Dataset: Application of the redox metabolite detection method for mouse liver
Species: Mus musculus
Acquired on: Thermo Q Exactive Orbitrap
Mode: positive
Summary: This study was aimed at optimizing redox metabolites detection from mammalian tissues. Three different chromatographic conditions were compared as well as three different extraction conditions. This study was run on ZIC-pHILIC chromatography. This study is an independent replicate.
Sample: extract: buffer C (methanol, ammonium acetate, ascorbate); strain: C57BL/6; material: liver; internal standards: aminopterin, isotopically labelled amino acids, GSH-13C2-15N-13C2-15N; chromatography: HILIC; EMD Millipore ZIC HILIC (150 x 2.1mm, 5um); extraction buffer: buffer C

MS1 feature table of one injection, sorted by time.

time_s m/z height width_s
635 446.020 4.7e4 13
635 300.983 3.7e4 18
635 240.142 3.6e4 31
635 446.178 3.1e4 9
635 361.365 3.1e4 9
635 102.091 2.9e4 22
635 356.118 2.8e4 9
635 358.980 2.7e4 24
635 417.040 2.6e4 13
635 570.457 2.6e4 11
637 430.862 1.2e5 15
637 402.056 1.2e5 13
637 145.050 7.7e4 20
637 424.038 6.9e4 13
637 316.961 5.7e4 20
637 401.918 5.1e4 9
637 332.884 4.6e4 11
637 265.180 4.2e4 35
637 248.087 4.0e4 11
637 350.895 3.1e4 13
637 498.122 2.6e4 18
639 306.094 2.1e5 15
639 263.123 1.3e5 18
639 218.984 1.2e5 72
639 278.063 8.9e4 18
639 452.843 8.6e4 15
639 373.911 8.4e4 18
639 395.058 6.4e4 13
639 414.884 6.3e4 13
639 260.053 6.2e4 18
639 494.938 5.6e4 13
639 176.962 5.6e4 20
639 424.959 4.8e4 13
639 357.934 4.6e4 11
639 144.138 4.1e4 96
639 74.099 3.6e4 9
639 233.174 3.4e4 37
639 236.995 3.3e4 11
639 278.909 3.2e4 9
639 157.134 3.2e4 15
639 250.188 3.1e4 13
639 240.925 3.1e4 13
639 206.067 3.0e4 13
639 135.080 2.9e4 11
639 158.922 2.5e4 11
641 109.028 2.5e5 15
641 402.160 1.8e5 13
641 305.000 1.5e5 18
641 262.907 1.4e5 22
641 357.055 1.4e5 13
641 207.005 1.2e5 13
641 380.858 1.0e5 18
641 402.978 8.1e4 20
641 263.052 6.5e4 15
641 300.891 6.5e4 20
641 335.135 6.3e4 18
641 338.076 6.0e4 11
641 298.993 5.1e4 22
641 436.866 4.4e4 15
641 275.934 3.9e4 20
641 251.070 3.5e4 26
641 177.091 3.3e4 55
641 285.200 2.6e4 9
641 252.123 2.5e4 11
643 177.958 3.3e4 20
646 204.123 3.0e5 9
646 310.113 2.9e5 9
646 289.139 2.6e5 9
646 173.092 2.6e5 9
646 631.149 2.4e5 13
646 276.155 1.7e5 20
646 208.118 1.5e5 9
646 270.064 1.5e5 9
646 230.096 1.4e5 9
646 221.110 1.3e5 9
646 298.096 1.2e5 9
646 144.102 7.7e4 18
646 653.131 7.5e4 11
646 338.144 5.9e4 44
646 146.081 5.5e4 18
646 203.183 5.5e4 90
646 128.071 4.5e4 37
646 279.686 3.9e4 11
646 369.428 3.9e4 11
646 285.034 3.5e4 11
646 166.098 3.4e4 9
646 488.300 3.4e4 13
646 163.060 3.3e4 9
646 503.145 3.0e4 9
646 217.950 2.9e4 13
646 360.996 2.4e4 11
648 223.075 2.4e5 15
648 522.203 2.2e5 26
648 290.134 1.5e5 15
648 112.050 7.3e4 31
648 225.016 7.3e4 20
648 573.059 6.0e4 9
648 437.133 4.4e4 11
648 464.912 3.9e4 20
648 580.322 3.6e4 31
